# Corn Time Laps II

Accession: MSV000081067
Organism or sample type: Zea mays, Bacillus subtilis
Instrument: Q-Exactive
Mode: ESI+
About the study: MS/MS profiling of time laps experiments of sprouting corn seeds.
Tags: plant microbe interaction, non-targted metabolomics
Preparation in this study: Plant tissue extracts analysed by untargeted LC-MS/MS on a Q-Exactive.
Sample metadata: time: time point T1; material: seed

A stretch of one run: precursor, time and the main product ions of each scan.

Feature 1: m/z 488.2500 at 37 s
m/e int
185.0921 10
187.1078 100
194.1175 8
212.1281 12
213.1235 17
215.1029 8
230.1387 23
261.1598 16
274.1397 19
291.1691 8
309.1803 18
404.2182 22
434.2289 11
452.2393 21

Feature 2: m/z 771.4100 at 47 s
m/e int
110.0713 29
126.0549 41
156.0770 100
167.1175 29
181.0975 53
195.1124 25
209.0919 90
306.1435 26
312.1909 27
363.2391 23
391.2354 22
449.2511 56
546.3028 94
754.3890 72

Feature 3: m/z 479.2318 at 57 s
m/e int
86.0965 39
138.0527 10
154.0841 12
183.1128 14
200.1394 30
224.1395 9
228.1339 16
242.1500 21
251.1366 100
252.1343 13
270.1441 9
395.1961 21
425.2048 7
443.2207 7

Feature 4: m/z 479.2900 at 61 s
m/e int
138.0526 12
154.0839 11
251.1366 100

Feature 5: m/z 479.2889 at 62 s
m/e int
138.0526 11
154.0838 11
251.1366 100

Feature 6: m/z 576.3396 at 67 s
m/e int
138.0524 14
251.1366 24
348.1895 100

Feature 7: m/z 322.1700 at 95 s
m/e int
138.0526 25
225.1211 61
322.1735 100

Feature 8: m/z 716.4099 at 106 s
m/e int
98.0601 18
110.0712 16
126.0549 19
156.0769 56
195.1127 15
215.1389 7
294.1810 14
312.1907 20
352.1975 21
391.2350 13
409.2451 8
449.2508 44
546.3031 100
716.4092 23

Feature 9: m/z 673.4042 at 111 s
m/e int
86.0965 25
98.0600 23
110.0713 23
126.0549 24
170.0924 100
183.1492 30
195.1128 18
211.1441 21
269.1603 12
294.1806 13
366.2136 20
463.2663 100
560.3195 27
673.4037 70

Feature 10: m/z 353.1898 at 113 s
m/e int
86.0965 67
87.0998 25
136.0757 31
137.0792 23
143.1179 100
144.1216 61
165.0547 23
166.0580 24
171.1127 15
172.1164 14
182.0813 36
183.0846 34

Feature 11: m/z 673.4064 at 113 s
m/e int
86.0965 26
98.0601 20
110.0711 21
126.0549 23
170.0924 92
183.1493 33
195.1129 18
211.1440 21
269.1603 10
294.1807 15
366.2134 23
463.2666 100
560.3193 29
673.4032 75

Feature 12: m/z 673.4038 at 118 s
m/e int
86.0965 34
98.0600 22
110.0713 27
126.0549 22
170.0924 91
183.1493 29
195.1126 12
211.1441 24
294.1801 14
366.2134 20
429.2227 10
463.2663 100
560.3206 23
673.4036 73

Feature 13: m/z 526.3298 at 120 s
m/e int
86.0965 51
98.0602 25
126.0550 29
169.1336 54
183.1493 100
197.1286 55
211.1442 76
294.1808 13
308.1972 14
316.1867 37
406.2272 12
407.2659 19
413.2395 100
526.3262 28

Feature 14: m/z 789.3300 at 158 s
m/e int
119.0493 6
147.0440 100
162.0550 26
190.0500 7
203.1178 6
204.1019 41
263.1387 6
275.1741 7
292.2019 17
414.1782 24
432.1816 6
438.2394 9
643.2970 7
789.3338 36

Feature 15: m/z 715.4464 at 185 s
m/e int
86.0964 11
98.0601 7
126.0550 8
136.0757 22
194.1176 6
195.1128 5
233.1287 23
261.1231 12
261.1591 6
279.1348 5
295.1657 11
376.1863 10
392.2189 15
489.2707 100

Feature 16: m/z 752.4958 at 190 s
m/e int
86.0965 39
157.0972 19
183.1492 74
185.0920 23
199.1806 17
201.1235 14
211.1443 64
227.1752 16
229.1546 100
280.1654 36
298.1754 92
316.1863 35
524.3441 20
526.3231 65

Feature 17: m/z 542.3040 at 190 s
m/e int
86.0965 45
157.1337 5
185.1283 14
199.1799 5
227.1760 4
267.1674 6
298.2115 5
321.1781 39
422.2625 94
542.2982 100

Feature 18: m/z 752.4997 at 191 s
m/e int
86.0965 41
157.0968 23
183.1493 80
185.0922 23
211.1440 69
227.1758 16
229.1548 100
280.1647 39
298.1753 92
316.1865 38
393.2508 16
506.3341 13
524.3433 29
526.3241 64

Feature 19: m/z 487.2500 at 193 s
m/e int
86.0964 15
145.0288 18
146.0320 7
177.0546 75
178.0580 44
263.1389 100
265.1541 22
266.1574 29
442.2065 13

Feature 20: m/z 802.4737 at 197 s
m/e int
86.0966 13
98.0600 9
126.0551 10
136.0758 26
173.1286 14
201.1229 7
233.1287 28
261.1239 15
295.1642 13
376.1881 7
392.2181 18
489.2707 100

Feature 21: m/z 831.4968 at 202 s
m/e int
86.0966 6
87.9367 5
220.2089 5
442.0065 6
463.1829 57
689.0188 6
718.4096 6
831.4905 100

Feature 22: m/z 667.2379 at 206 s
m/e int
86.0966 11
183.1499 3
199.1801 3
213.1616 4
227.1757 3
229.1550 2
295.2580 2
326.2427 4
396.8895 3
425.1227 4
437.3286 3
440.1433 31
442.4830 2
667.2374 100

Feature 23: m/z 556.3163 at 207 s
m/e int
86.0963 5
100.8894 5
142.0625 4
155.8280 4
163.8861 4
335.1935 34
349.2089 9
377.2399 6
436.2780 95
556.3141 100

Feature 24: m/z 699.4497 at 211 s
m/e int
86.0966 35
183.1489 60
199.1805 16
211.1442 41
227.1751 17
229.1547 8
233.1631 4
263.1131 6
263.1391 100
280.8235 5
324.2296 29
473.2739 15
561.1216 4

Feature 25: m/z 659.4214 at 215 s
m/e int
86.0965 100
143.1182 16
171.1131 20
183.1497 8
239.1754 13
263.1385 69
284.1964 56
369.2860 6
376.2227 5
397.2812 6

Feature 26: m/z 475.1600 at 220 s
m/e int
145.0284 35
177.0546 100
211.0159 5
282.0879 7
299.1153 20

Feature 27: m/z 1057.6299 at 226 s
m/e int
81.1171 7
86.0966 100
157.0970 10
183.1492 54
211.1439 39
272.1590 13
280.1664 8
298.1746 25
313.9410 6
376.2233 8
434.8707 7
673.3905 10
765.6780 7
942.2831 6

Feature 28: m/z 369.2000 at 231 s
m/e int
83.0492 38
141.0906 11
229.0737 40
233.8860 5
247.0861 11
269.1048 8
333.1739 20
351.1852 28
369.1954 100

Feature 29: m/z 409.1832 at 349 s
m/e int
89.0420 4
116.0528 79
172.1154 100
204.0874 23

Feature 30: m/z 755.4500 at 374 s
m/e int
124.9383 4
156.9638 15
192.0087 4
196.9949 5
225.2091 3
325.2103 16
453.2331 4
475.2191 24
475.9498 4
563.4768 4
684.7653 4
755.4604 100

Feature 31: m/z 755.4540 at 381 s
m/e int
99.0202 3
156.9636 25
325.2121 25
345.0380 4
399.0660 4
453.1787 3
453.2390 19
475.2194 19
683.2730 3
687.9400 3
755.4584 100

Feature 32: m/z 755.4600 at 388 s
m/e int
101.0943 3
124.9377 7
156.9636 22
202.8636 4
325.2116 24
391.0897 4
447.0300 4
453.2377 7
475.2213 26
755.4607 100

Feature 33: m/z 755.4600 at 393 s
m/e int
124.9380 5
156.9641 19
196.9960 4
208.1211 4
292.3449 4
325.2099 29
453.2375 7
475.2178 30
606.2653 4
755.4625 100

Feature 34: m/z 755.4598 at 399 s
m/e int
75.9172 4
77.0118 4
156.9639 26
196.9946 4
325.2106 25
453.2351 8
475.2208 29
687.1183 5
755.4573 100

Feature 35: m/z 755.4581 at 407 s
m/e int
81.9538 3
124.9379 4
156.9642 16
286.9839 4
325.2112 21
453.2390 16
475.2221 16
588.9310 4
621.2268 5
755.4598 100

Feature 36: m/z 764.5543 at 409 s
m/e int
81.0699 6
95.0857 12
139.9599 6
575.5041 69
764.5637 100

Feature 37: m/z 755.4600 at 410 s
m/e int
119.8569 5
156.9637 23
196.9948 6
324.0215 4
325.2102 29
453.2367 9
475.2193 29
755.4597 100

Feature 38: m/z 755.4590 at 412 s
m/e int
75.0885 4
124.9376 7
156.9637 28
232.0705 5
325.2108 30
453.2352 10
475.2183 24
584.4285 5
755.4586 100

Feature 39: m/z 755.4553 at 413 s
m/e int
75.9134 4
105.9493 4
124.9374 6
150.8215 4
156.9635 17
223.1637 4
325.2091 27
339.7831 4
453.2362 8
475.2194 21
540.1948 4
542.4479 4
755.4572 100

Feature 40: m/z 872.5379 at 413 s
m/e int
86.0965 36
97.8684 6
111.1271 5
125.0288 6
146.9817 100
157.8805 6
160.8680 6
206.1531 5
621.4854 62
745.4763 45
804.5478 74

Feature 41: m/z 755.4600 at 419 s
m/e int
156.9643 24
171.0582 3
250.2860 3
288.3463 3
316.7836 4
325.2104 23
369.4537 4
449.7868 3
453.2370 4
475.2197 17
693.7570 4
713.6966 4
721.2980 5
755.4606 100

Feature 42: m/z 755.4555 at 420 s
m/e int
124.9375 4
156.9639 25
163.9737 4
196.9977 4
325.2109 30
337.3492 3
453.2411 5
475.2197 32
575.3537 4
755.4590 100

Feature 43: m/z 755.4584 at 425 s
m/e int
79.9256 4
114.0516 4
156.9642 24
196.9943 4
325.2111 26
363.0370 5
451.7365 4
453.2337 8
475.2209 26
484.5749 5
755.4592 100

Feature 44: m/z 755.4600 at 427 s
m/e int
117.9635 3
124.9374 3
156.9638 13
196.9948 4
300.0145 4
325.2098 25
453.2362 14
475.2234 22
755.4601 100

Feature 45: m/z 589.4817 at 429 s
m/e int
147.8376 2
333.2390 10
357.2416 2
472.9907 2
589.4778 100

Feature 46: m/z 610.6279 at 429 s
m/e int
81.0703 5
95.0855 6
105.0258 4
279.2317 6
281.2944 32
282.2786 100
299.3051 24
309.3256 41
310.3097 96
327.3366 30
475.1637 5
565.5653 47

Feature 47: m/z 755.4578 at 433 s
m/e int
82.0488 3
98.8953 3
156.9637 20
278.0991 3
325.2113 21
349.1702 4
428.7062 4
453.2382 13
475.2188 20
727.9778 4
755.4608 100

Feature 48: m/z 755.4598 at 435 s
m/e int
156.9635 9
196.9946 8
292.0414 4
325.2106 28
408.8867 4
453.2356 14
475.2230 27
516.6702 5
522.2661 4
755.4614 100

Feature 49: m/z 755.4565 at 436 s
m/e int
156.9640 26
270.1181 4
307.3495 3
325.2108 31
453.2362 8
475.2174 22
755.4603 100

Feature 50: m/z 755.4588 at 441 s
m/e int
78.1022 4
124.9380 5
125.9099 3
156.9636 24
190.8456 4
239.0756 4
257.1057 4
325.2118 28
331.2886 4
449.7675 4
453.2371 14
475.2187 20
539.2650 4
755.4586 100

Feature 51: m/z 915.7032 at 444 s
m/e int
81.0703 5
93.9083 5
117.9570 6
124.0096 5
227.9118 5
272.8232 6
317.2082 23
368.3172 6
384.7907 6
493.1972 7
536.4355 5
635.4626 11
725.5749 7
915.7041 100

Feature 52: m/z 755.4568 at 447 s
m/e int
156.9642 18
189.8808 4
196.9962 4
220.9954 4
229.9098 4
252.7626 5
325.2113 22
453.2381 16
475.2180 25
646.1353 5
733.1796 4
755.4600 100

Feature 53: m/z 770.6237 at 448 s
m/e int
90.9766 6
158.9641 22
195.0034 32
226.9513 38
245.2262 4
262.2526 100
478.0673 4
572.5396 21
590.5518 14
709.0411 4

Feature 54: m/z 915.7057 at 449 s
m/e int
81.0699 5
128.9358 4
153.8992 4
193.8848 4
217.0605 4
222.8295 4
296.0044 4
317.2080 27
487.2627 5
533.3745 4
635.4617 18
900.5646 6
915.7040 100

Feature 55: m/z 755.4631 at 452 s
m/e int
134.8293 4
156.9646 22
169.9879 5
173.9710 6
196.9954 8
258.1357 5
295.0141 6
325.2116 23
406.8647 5
453.2375 9
475.2201 29
755.4585 100

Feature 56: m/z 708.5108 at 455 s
m/e int
327.0779 10
383.1410 29
439.2032 54
495.2657 100
497.2734 4
551.3281 57
607.3912 60
663.4541 48

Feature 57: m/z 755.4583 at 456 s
m/e int
77.9146 4
156.9639 24
266.2055 6
280.1286 5
325.2098 28
453.2383 6
475.2157 21
687.4412 22
755.4582 100

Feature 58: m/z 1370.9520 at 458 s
m/e int
327.0778 4
383.1406 16
439.2034 47
495.2657 100
496.2667 8
551.3295 54
607.3907 61
608.3947 5
663.4539 96
664.4562 7
708.5133 6

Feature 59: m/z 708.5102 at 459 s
m/e int
134.9816 30
383.1428 17
384.1446 27
440.2085 40
441.2111 45
495.2665 17
496.2678 80
497.2718 100
552.3338 34
553.3340 62
598.4872 34
608.3922 35
609.3989 84
665.4616 77

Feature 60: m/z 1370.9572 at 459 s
m/e int
383.1410 20
384.1437 8
439.2035 52
440.2067 18
495.2659 100
496.2696 60
551.3284 52
552.3322 31
607.3906 45
608.3940 33
663.4543 74
664.4583 70
708.5134 7
709.5110 7

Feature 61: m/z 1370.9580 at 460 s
m/e int
327.0792 6
383.1402 20
439.2028 42
495.2659 100
496.2690 5
551.3295 51
607.3919 55
663.4542 95
708.5121 9
